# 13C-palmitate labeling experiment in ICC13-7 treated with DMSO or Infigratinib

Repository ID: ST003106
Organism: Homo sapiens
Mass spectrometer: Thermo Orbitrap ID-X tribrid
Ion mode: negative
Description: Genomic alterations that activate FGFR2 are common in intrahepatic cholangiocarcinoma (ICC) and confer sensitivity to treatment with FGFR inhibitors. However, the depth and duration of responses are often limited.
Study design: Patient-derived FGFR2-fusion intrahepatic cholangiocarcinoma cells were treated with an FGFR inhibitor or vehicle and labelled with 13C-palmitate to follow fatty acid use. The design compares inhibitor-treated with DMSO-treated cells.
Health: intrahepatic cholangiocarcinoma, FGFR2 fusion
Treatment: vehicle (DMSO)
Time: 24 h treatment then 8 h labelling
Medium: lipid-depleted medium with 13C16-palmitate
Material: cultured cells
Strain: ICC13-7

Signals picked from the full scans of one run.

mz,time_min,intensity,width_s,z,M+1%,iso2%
89.024,7.03,2.0e7,9,-,-,-
94.981,7.03,3.5e6,17,-,-,-
76.970,7.03,1.8e6,17,-,-,-
89.024,7.07,2.2e7,12,-,-,-
175.043,7.07,4.5e6,5,1,0,-
237.091,7.07,2.3e6,14,-,-,-
89.024,7.11,2.2e7,9,1,4,-
175.043,7.11,4.3e6,12,1,0,3
89.024,7.19,2.5e7,9,1,3,-
187.042,7.20,1.6e6,12,1,4,1
89.024,7.23,2.7e7,9,-,-,-
175.043,7.24,4.2e6,9,-,-,-
89.024,7.31,2.9e7,7,-,-,-
89.024,7.35,3.1e7,7,-,-,-
175.043,7.35,4.1e6,7,1,5,1
187.042,7.35,2.0e6,9,1,6,-
89.024,7.39,3.1e7,9,-,-,-
175.043,7.39,4.0e6,7,1,6,-
94.981,7.39,2.9e6,19,-,-,-
187.042,7.39,2.2e6,7,1,6,-
89.024,7.43,3.1e7,10,-,-,-
187.042,7.43,2.3e6,12,1,6,1
218.103,7.43,1.8e6,7,-,-,-
175.043,7.46,4.0e6,7,1,6,-
89.024,7.50,3.2e7,12,1,4,1
187.042,7.50,2.2e6,7,1,6,1
175.043,7.54,4.1e6,7,1,6,-
89.024,7.62,2.8e7,12,1,4,-
175.043,7.62,4.2e6,7,1,2,-
187.042,7.64,2.1e6,17,1,6,-
89.024,7.66,2.7e7,17,-,-,-
175.043,7.71,4.5e6,12,-,-,-
89.024,7.78,1.9e7,10,-,-,-
175.043,7.82,4.1e6,7,1,6,-
175.043,7.86,5.1e6,7,1,0,-
164.072,7.86,2.2e6,5,1,7,-
89.024,7.90,1.5e7,10,1,4,-
164.072,7.90,3.0e6,7,1,11,1
94.981,7.90,2.8e6,17,-,-,-
164.072,7.95,3.6e6,7,1,9,-
89.024,7.99,8.2e6,14,-,-,-
175.043,7.99,5.1e6,12,1,0,-
164.072,8.06,3.7e6,12,1,1,-
89.024,8.14,5.9e6,19,-,-,-
175.043,8.14,5.7e6,12,1,0,-
94.981,8.14,2.8e6,22,-,-,-
175.043,8.23,5.4e6,15,1,0,-
164.072,8.23,1.7e6,22,-,-,-
134.895,8.41,2.1e6,14,1,4,31
175.043,8.47,5.7e6,15,1,6,3
94.981,8.47,2.4e6,38,-,-,-
89.024,8.47,1.9e6,19,-,-,-
130.087,8.49,2.3e6,6,-,-,-
175.043,8.49,1.9e6,15,1,6,9
130.087,8.55,1.1e7,14,1,0,-
175.043,8.55,6.4e6,14,1,2,3
130.087,8.56,3.7e6,9,1,0,1
175.043,8.56,2.2e6,9,1,6,2
130.087,8.62,1.2e7,13,1,0,-
134.895,8.64,2.2e6,9,-,-,-
130.087,8.70,9.3e6,9,1,0,-
175.043,8.70,7.8e6,14,1,5,3
130.087,8.72,1.8e6,14,1,2,-
134.895,8.78,3.0e6,14,-,-,-
175.043,8.80,1.6e6,10,1,0,1
130.087,8.86,7.9e6,19,1,0,-
175.043,8.86,6.3e6,14,1,0,-
134.895,8.86,3.6e6,14,-,-,-
128.035,8.86,2.3e6,14,1,7,2
131.057,8.86,1.6e6,9,1,3,-
130.087,8.94,9.6e6,14,1,0,-
175.043,8.94,5.6e6,28,1,0,-
134.895,8.94,4.3e6,9,1,0,35
128.035,8.94,3.3e6,14,1,5,1
128.035,9.01,4.8e6,9,1,3,1
134.895,9.01,4.3e6,10,1,0,35
94.981,9.01,2.0e6,28,-,-,-
96.970,9.01,1.6e6,28,-,-,-
130.087,9.03,2.5e6,13,1,7,1
128.035,9.03,1.8e6,9,1,9,3
134.895,9.03,1.8e6,10,1,0,85
128.035,9.09,9.4e6,10,1,2,1
130.087,9.09,5.6e6,27,-,-,-
128.035,9.10,2.9e6,9,1,6,2
128.035,9.17,1.9e7,14,1,1,1
134.895,9.18,5.5e6,13,1,1,31
128.035,9.24,3.0e7,9,1,0,2
94.981,9.24,1.8e6,28,-,-,-
128.035,9.26,3.3e7,9,1,0,2
134.895,9.26,5.2e6,18,1,1,33
129.039,9.26,1.7e6,10,1,3,7
128.035,9.32,3.3e7,9,1,0,2
128.035,9.33,7.4e6,10,1,0,7
175.043,9.33,3.0e6,18,1,0,-
128.035,9.39,2.5e7,8,1,0,2
239.087,9.39,1.9e6,14,-,-,-
134.895,9.47,2.7e6,10,-,-,-
237.091,9.72,1.8e8,24,1,0,4
238.095,9.72,1.5e7,24,1,3,4
475.190,9.72,8.2e6,24,1,16,8
